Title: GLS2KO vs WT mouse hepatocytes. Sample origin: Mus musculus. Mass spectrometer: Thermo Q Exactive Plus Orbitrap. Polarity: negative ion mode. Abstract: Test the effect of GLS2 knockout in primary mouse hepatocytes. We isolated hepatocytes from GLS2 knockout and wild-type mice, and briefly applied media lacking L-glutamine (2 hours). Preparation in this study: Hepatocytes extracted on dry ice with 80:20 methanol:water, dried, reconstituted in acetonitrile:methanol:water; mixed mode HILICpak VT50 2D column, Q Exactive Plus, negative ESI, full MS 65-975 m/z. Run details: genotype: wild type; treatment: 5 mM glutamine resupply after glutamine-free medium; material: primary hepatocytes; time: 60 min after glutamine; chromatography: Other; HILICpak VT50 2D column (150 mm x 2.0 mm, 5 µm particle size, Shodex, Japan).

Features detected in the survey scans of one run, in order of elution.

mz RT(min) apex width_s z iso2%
552.8585 6.06 1.0e5 4 - -
620.8495 6.06 8.2e4 3 - -
262.8803 6.06 4.3e4 13 - -
740.8512 6.07 2.5e5 3 1 5
672.8624 6.07 2.4e5 3 1 -
808.8397 6.07 1.6e5 4 1 -
876.8287 6.07 1.1e5 3 - -
944.8165 6.07 6.4e4 3 - -
766.8603 6.09 1.3e5 6 1 -
800.8540 6.09 1.2e5 6 - -
732.8644 6.09 1.0e5 6 - -
868.8421 6.09 7.5e4 5 - -
902.8349 6.09 5.8e4 5 - -
834.8463 6.10 1.1e5 6 - -
698.8715 6.10 9.4e4 3 - -
112.9700 6.10 7.9e4 5 - -
113.0246 6.10 6.9e4 6 - -
936.8276 6.10 6.2e4 5 - -
113.0033 6.10 5.4e4 4 - -
113.0025 6.12 1.7e5 3 - -
112.9972 6.12 4.8e4 5 - -
725.3791 6.13 1.6e5 14 - -
759.3750 6.13 1.5e5 14 1 -
793.3679 6.13 1.3e5 16 2 -
112.9684 6.13 1.2e5 4 - -
590.9041 6.13 1.1e5 18 - -
861.8581 6.13 1.0e5 17 - -
691.3860 6.13 9.6e4 17 2 -
113.0249 6.13 8.4e4 3 - -
171.0279 6.13 7.9e4 16 - -
182.9777 6.13 7.8e4 19 - -
929.8437 6.13 7.5e4 17 1 -
622.8954 6.13 6.4e4 6 - -
726.8823 6.13 5.3e4 17 - -
127.0513 6.15 1.8e5 3 - -
249.3625 6.15 1.2e5 3 - -
317.5257 6.15 8.0e4 3 - -
112.9464 6.15 7.8e4 8 - -
895.3497 6.15 7.6e4 17 - -
316.3720 6.15 4.8e4 6 2 -
385.7092 6.15 4.5e4 3 - -
84.9909 6.16 8.4e4 17 - -
113.0034 6.16 8.1e4 3 - -
112.4045 6.18 5.4e4 9 - -
112.9692 6.19 1.6e5 9 - -
113.0027 6.19 1.2e5 7 - -
589.9032 6.20 2.6e5 18 - -
318.9529 6.20 2.2e5 18 1 -
725.8803 6.20 1.9e5 17 - -
827.3611 6.20 1.2e5 17 - -
522.9153 6.20 1.1e5 18 - -
127.0510 6.20 8.6e4 4 - -
894.8481 6.22 2.2e5 17 1 -
126.7591 6.22 1.3e5 5 - -
861.3571 6.22 1.0e5 17 - -
248.5596 6.22 9.8e4 5 - -
112.6930 6.22 8.0e4 10 - -
316.3724 6.22 7.1e4 4 - -
317.5245 6.22 4.6e4 4 - -
127.0522 6.23 5.6e4 17 - -
249.3649 6.23 5.1e4 8 - -
124.0077 6.26 1.0e5 4 - -
929.3430 6.26 6.0e4 16 - -
112.9466 6.28 8.2e4 7 - -
181.9768 6.30 2.4e5 20 - -
91.0039 6.30 2.4e5 17 - -
98.9492 6.30 2.1e5 4 - -
69.0096 6.30 1.0e5 7 - -
249.3622 6.30 8.5e4 8 - -
112.4050 6.30 8.1e4 11 - -
180.7243 6.30 6.7e4 4 - -
113.5712 6.32 8.3e4 10 - -
112.9698 6.33 7.0e4 3 - -
509.0422 6.36 2.5e5 3 - -
645.0195 6.36 1.7e5 3 - -
577.0308 6.36 1.5e5 3 - -
112.8638 6.36 1.3e5 12 - -
713.0082 6.36 1.0e5 3 - -
780.9969 6.36 9.6e4 3 - -
327.9705 6.36 8.6e4 3 - -
463.9457 6.36 7.5e4 3 - -
848.9849 6.36 4.1e4 3 - -
259.9826 6.38 6.2e4 3 - -
356.8472 6.39 2.0e5 3 - -
172.9416 6.39 1.8e5 3 - -
354.8499 6.39 1.8e5 3 - -
346.8182 6.39 1.6e5 3 - -
290.8562 6.39 1.3e5 3 - -
414.8061 6.39 1.3e5 3 - -
420.9974 6.39 1.1e5 3 - -
380.7153 6.39 8.4e4 5 - -
358.8443 6.39 5.7e4 3 - -
422.9942 6.39 5.5e4 3 - -
187.1092 6.39 4.2e4 3 - -
160.9158 6.40 2.3e5 21 - -
297.8839 6.40 6.3e4 7 - -
702.7627 6.40 5.7e4 3 - -
189.0409 6.40 5.3e4 3 - -
241.9222 6.40 4.9e4 6 - -
584.8455 6.40 4.6e4 6 - -
820.6758 6.40 4.2e4 3 - -
470.9243 6.42 2.3e5 4 1 54
468.9273 6.42 1.7e5 4 - -
528.8823 6.42 1.6e5 4 - -
497.1732 6.42 1.5e5 5 1 -
183.9635 6.42 1.5e5 7 - -
475.1914 6.42 1.4e5 3 - -
144.0305 6.42 1.2e5 4 - -
414.9629 6.42 1.2e5 3 - -
127.0509 6.42 1.1e5 3 - -
530.8793 6.42 1.1e5 4 - -
362.1071 6.42 9.7e4 4 - -
588.8392 6.42 8.7e4 4 - -
526.8854 6.42 8.6e4 5 - -
644.8028 6.42 8.6e4 3 - -
586.8424 6.42 8.4e4 4 - -
239.9251 6.42 8.2e4 7 - -
126.0199 6.42 7.5e4 4 - -
299.8810 6.42 6.7e4 4 - -
357.0037 6.42 6.7e4 5 - -
384.0893 6.42 6.6e4 5 - -
238.0889 6.42 6.6e4 6 - -
238.0918 6.42 6.2e4 5 - -
704.7598 6.42 6.1e4 5 - -
646.7997 6.42 5.6e4 5 - -
355.8430 6.42 5.6e4 4 - -
749.5962 6.42 5.4e4 3 1 71
762.7202 6.42 4.4e4 3 - -
134.8651 6.42 4.1e4 6 - -
215.0333 6.42 4.1e4 5 - -
590.8361 6.42 4.1e4 3 - -
456.7010 6.42 4.1e4 7 - -
116.0356 6.43 2.7e5 19 1 -
237.4655 6.43 5.5e4 6 - -
127.0516 6.45 2.9e5 4 - -
103.0639 6.46 5.6e4 8 - -
214.8369 6.48 2.5e5 28 - -
108.9021 6.48 9.3e4 10 - -
110.8993 6.48 5.6e4 17 - -
74.0249 6.48 5.2e4 10 - -
156.8780 6.49 1.4e5 27 - -
93.3647 6.49 5.6e4 12 - -
92.4947 6.49 5.0e4 17 - -
614.5599 6.50 5.4e4 15 - -
92.9572 6.50 5.3e4 8 - -
92.8989 6.50 5.1e4 7 - -
501.6351 6.52 6.1e4 15 - -
121.9722 6.52 4.9e4 12 - -
503.6321 6.53 5.3e4 18 - -
92.8991 6.55 5.4e4 11 - -
680.5081 6.56 1.8e5 34 - -
738.4659 6.56 1.6e5 33 - -
649.5300 6.56 1.3e5 31 - -
647.5329 6.56 1.2e5 14 - -
591.5698 6.56 1.2e5 31 - -
650.5285 6.56 1.2e5 31 - -
798.4229 6.56 1.1e5 31 - -
732.4747 6.56 6.7e4 34 - -
675.5154 6.56 6.6e4 19 - -
740.4629 6.56 6.3e4 33 - -
853.3886 6.56 5.6e4 9 - -
127.6023 6.56 5.1e4 18 - -
623.5464 6.56 4.9e4 5 - -
797.4251 6.56 4.5e4 9 - -
450.6663 6.56 4.4e4 26 - -
648.5314 6.58 1.3e5 30 - -
790.4349 6.58 7.6e4 34 - -
587.5757 6.58 4.5e4 30 - -
764.4518 6.59 6.8e4 23 - -
856.3829 6.59 4.6e4 31 - -
92.9154 6.60 6.3e4 9 - -
910.3465 6.60 4.6e4 23 1 109
440.6811 6.62 2.3e5 34 - -
506.6276 6.62 2.1e5 33 - -
616.5567 6.62 1.9e5 33 - -
736.4687 6.62 1.9e5 34 1 -
448.6692 6.62 1.7e5 33 - -
274.7925 6.62 1.7e5 33 - -
498.6394 6.62 1.6e5 34 1 -
590.5713 6.62 1.5e5 29 - -
589.5728 6.62 1.3e5 31 - -
390.7106 6.62 1.3e5 34 - -
674.5170 6.62 1.3e5 27 - -
592.5684 6.62 1.1e5 30 1 -
765.4501 6.62 8.2e4 16 - -
646.5344 6.62 7.9e4 26 - -
708.4884 6.62 7.3e4 27 - -
508.6246 6.62 7.1e4 27 - -
825.4044 6.62 6.7e4 8 - -
767.4474 6.62 6.0e4 19 1 -
92.9575 6.62 5.6e4 14 - -
681.5067 6.62 5.3e4 15 - -
94.9123 6.62 5.2e4 3 - -
852.3891 6.63 8.9e4 32 - -
92.9159 6.63 7.4e4 6 - -
126.8856 6.63 7.3e4 5 - -
92.9407 6.65 7.8e4 12 - -
94.9381 6.65 5.5e4 9 - -
126.9247 6.66 1.0e5 9 - -
588.5742 6.66 8.5e4 18 - -
126.2138 6.66 5.1e4 18 - -
127.6028 6.66 4.7e4 7 - -
914.3405 6.68 4.2e4 16 1 -
617.5555 6.70 7.9e4 32 - -
94.8306 6.72 2.5e5 4 - -
95.0196 6.72 2.1e5 5 - -
102.8501 6.72 1.0e5 4 - -
112.8630 6.72 8.1e4 4 - -
103.0636 6.72 7.6e4 5 - -
190.0589 6.72 7.5e4 39 - -
126.9253 6.72 6.6e4 15 - -
70.8851 6.72 4.9e4 4 - -
94.9124 6.72 4.5e4 9 - -
98.8486 6.72 4.4e4 4 - -
127.0523 6.73 1.6e5 4 - -
126.8849 6.73 7.6e4 7 - -
96.8247 6.73 4.4e4 5 - -
126.9515 6.75 5.9e4 11 - -
92.9160 6.76 4.6e4 5 - -
198.8402 6.78 4.5e4 26 - -
290.7760 6.80 2.7e5 30 - -
556.5994 6.80 9.3e4 34 - -
566.5847 6.80 8.3e4 9 - -
558.5965 6.82 2.9e5 34 1 -
117.0196 6.82 2.9e5 28 1 -
676.5140 6.82 2.6e5 33 1 -
794.4289 6.82 2.6e5 32 1 68
160.9157 6.82 2.5e5 26 - -
116.0355 6.82 2.4e5 16 - -
135.0301 6.82 2.4e5 17 - -
564.5876 6.82 2.4e5 33 - -
119.0352 6.82 2.2e5 30 - -
622.5477 6.82 2.0e5 34 - -
174.0775 6.82 1.9e5 41 - -
162.9128 6.82 1.8e5 34 - -
792.4321 6.82 1.6e5 31 1 -
734.4717 6.82 1.5e5 32 1 -
332.7516 6.82 1.4e5 29 - -
102.0199 6.82 1.1e5 27 - -
854.3859 6.82 1.1e5 20 - -
146.0461 6.82 1.0e5 23 - -
621.5494 6.82 1.0e5 9 - -
218.1038 6.82 9.7e4 19 1 -
624.5447 6.82 8.2e4 14 - -
102.0563 6.82 8.1e4 44 - -
682.5050 6.82 8.1e4 27 - -
824.4066 6.82 7.7e4 11 - -
651.5267 6.82 7.0e4 24 - -
706.4914 6.82 6.7e4 33 - -
196.8431 6.82 6.7e4 31 - -
766.4490 6.82 6.5e4 18 - -
126.8856 6.82 6.4e4 5 - -
853.3883 6.82 6.0e4 14 - -
129.0195 6.82 5.8e4 30 - -
158.0512 6.82 5.5e4 35 - -
739.4642 6.82 5.3e4 25 - -
800.4196 6.82 5.2e4 34 - -
188.0932 6.82 5.2e4 23 - -
132.9675 6.82 4.7e4 33 - -
822.4093 6.82 4.6e4 18 - -
850.3924 6.82 4.6e4 13 - -
826.4034 6.82 4.4e4 18 - -
709.4872 6.82 4.4e4 31 - -
197.8083 6.82 4.1e4 9 - -
144.0355 6.83 1.0e5 39 - -
146.0326 6.83 8.1e4 39 - -
83.0253 6.85 1.9e5 10 - -
188.0618 6.85 1.2e5 40 - -
126.9257 6.85 5.3e4 15 - -
98.9670 6.86 1.8e5 20 - -
88.0042 6.86 1.2e5 40 - -
134.8948 6.86 5.8e4 31 - -
130.0511 6.86 5.3e4 34 - -
160.0482 6.86 5.2e4 35 - -
105.9574 6.86 4.4e4 16 - -
92.8370 6.88 1.9e5 4 - -
94.8310 6.88 1.2e5 5 - -
102.8506 6.88 8.1e4 6 - -
126.9521 6.89 6.5e4 6 - -
126.8591 6.89 5.6e4 16 - -
707.4901 6.92 7.0e4 30 - -
336.7892 6.93 1.9e5 22 - -
338.7864 6.93 1.3e5 20 - -
334.7921 6.93 1.1e5 22 - -
454.7037 6.93 9.9e4 20 - -
394.7482 6.93 9.2e4 19 - -
452.7069 6.93 8.0e4 21 - -
823.4076 6.93 7.6e4 3 - -
156.0669 6.93 7.1e4 33 - -
282.8245 6.93 6.6e4 20 - -
229.1198 6.93 6.5e4 19 - -
132.8681 6.93 6.0e4 26 - -
392.7511 6.93 5.1e4 21 - -
398.7423 6.93 4.9e4 8 - -
131.0352 6.93 4.9e4 28 - -
112.8638 6.95 8.4e4 4 - -
705.4933 6.95 5.6e4 5 - -
76.0123 6.96 5.3e4 18 - -
102.8500 6.99 7.9e4 10 - -
98.8485 6.99 4.2e4 10 - -
72.9932 7.00 1.6e5 5 - -
222.8686 7.00 1.2e5 29 - -
223.0860 7.00 7.5e4 10 - -
145.0509 7.00 6.0e4 16 - -
173.0094 7.00 5.7e4 18 - -
129.0390 7.00 5.4e4 10 - -
126.5566 7.00 5.1e4 5 - -
104.9612 7.00 4.9e4 33 - -
150.0330 7.00 4.2e4 8 - -
280.8273 7.02 2.8e5 17 - -
184.8640 7.02 2.5e5 42 - -
218.9657 7.02 2.3e5 10 - -
290.8562 7.02 1.9e5 15 - -
344.8212 7.02 1.3e5 14 - -
164.8790 7.02 1.2e5 10 - -
298.8079 7.02 8.1e4 78 - -
396.7453 7.02 8.0e4 15 - -
348.8152 7.02 7.5e4 15 - -
186.8611 7.02 7.3e4 41 - -
186.0775 7.02 5.8e4 28 - -
406.7742 7.02 5.5e4 15 - -
464.7329 7.02 5.2e4 13 - -
520.6941 7.02 4.8e4 13 - -
456.7009 7.02 4.5e4 21 - -
187.1092 7.02 4.3e4 12 - -
346.8182 7.03 1.7e5 14 - -
74.9409 7.03 1.6e5 4 - -
404.7771 7.03 9.5e4 14 - -
474.7613 7.03 5.6e4 10 - -
112.8635 7.05 2.3e5 3 - -
127.0524 7.05 1.5e5 6 - -
92.8370 7.05 7.9e4 6 - -
125.9006 7.05 7.5e4 8 - -
102.8506 7.05 7.2e4 6 - -
462.7355 7.05 6.6e4 12 - -
94.8310 7.05 5.1e4 5 - -
512.6622 7.05 4.7e4 12 - -
172.9416 7.06 1.8e5 24 - -
220.9628 7.06 6.5e4 14 - -
127.6019 7.06 5.1e4 7 - -
470.7674 7.06 4.5e4 14 - -
114.9901 7.08 2.6e5 11 - -
123.9024 7.08 1.9e5 8 - -
355.9388 7.08 1.5e5 10 1 -
414.8059 7.08 1.3e5 9 - -
482.7929 7.08 1.2e5 10 - -
472.7645 7.08 8.8e4 12 - -
232.8974 7.08 6.2e4 18 - -
598.7114 7.08 5.8e4 9 - -
402.7800 7.08 5.3e4 14 - -
530.7224 7.08 5.2e4 9 - -
522.6913 7.08 4.9e4 13 - -
126.2140 7.08 4.8e4 6 - -
125.8995 7.08 4.8e4 9 - -
590.6795 7.08 4.7e4 10 - -
200.9552 7.08 4.4e4 15 - -
356.8471 7.09 2.4e5 11 - -
354.8500 7.09 2.3e5 15 - -
422.8377 7.09 1.8e5 13 - -
91.0039 7.09 1.6e5 16 - -
424.8347 7.09 1.6e5 12 - -
434.8636 7.09 1.6e5 19 1 16
492.8218 7.09 1.4e5 12 - -
490.8251 7.09 1.3e5 12 - -
412.8089 7.09 9.4e4 10 - -
560.8105 7.09 8.8e4 15 - -
480.7963 7.09 8.3e4 10 - -
540.7511 7.09 8.3e4 9 - -
550.7801 7.09 7.4e4 12 - -
608.7402 7.09 7.2e4 9 - -
618.7707 7.09 7.2e4 11 - -
254.8178 7.09 7.1e4 8 - -
548.7829 7.09 6.4e4 11 - -
538.7544 7.09 6.3e4 9 - -
416.8026 7.09 6.2e4 10 - -
358.8441 7.09 6.2e4 14 - -
426.8317 7.09 5.8e4 10 - -
542.7480 7.09 5.3e4 10 - -
600.7084 7.09 5.1e4 9 - -
532.7195 7.09 4.9e4 10 - -
666.6998 7.09 4.9e4 8 - -
616.7738 7.09 4.7e4 12 - -
552.7769 7.09 4.4e4 11 - -
668.6970 7.09 4.4e4 8 - -
368.8731 7.09 4.3e4 12 - -
299.9512 7.09 4.2e4 6 - -
606.7428 7.09 4.2e4 9 - -
502.8506 7.11 1.1e5 18 - -
432.8666 7.12 2.7e5 16 - -
371.9340 7.12 2.5e5 10 1 -
558.8140 7.12 9.3e4 12 - -
112.9689 7.12 8.3e4 6 - -
300.8851 7.12 8.2e4 15 - -
126.8854 7.12 7.8e4 4 - -
626.8027 7.12 6.2e4 14 1 -
676.7309 7.12 5.4e4 7 - -
126.9250 7.12 5.1e4 5 - -
484.7902 7.12 4.6e4 10 - -
754.7490 7.12 4.1e4 10 - -
113.0025 7.14 6.8e4 4 - -
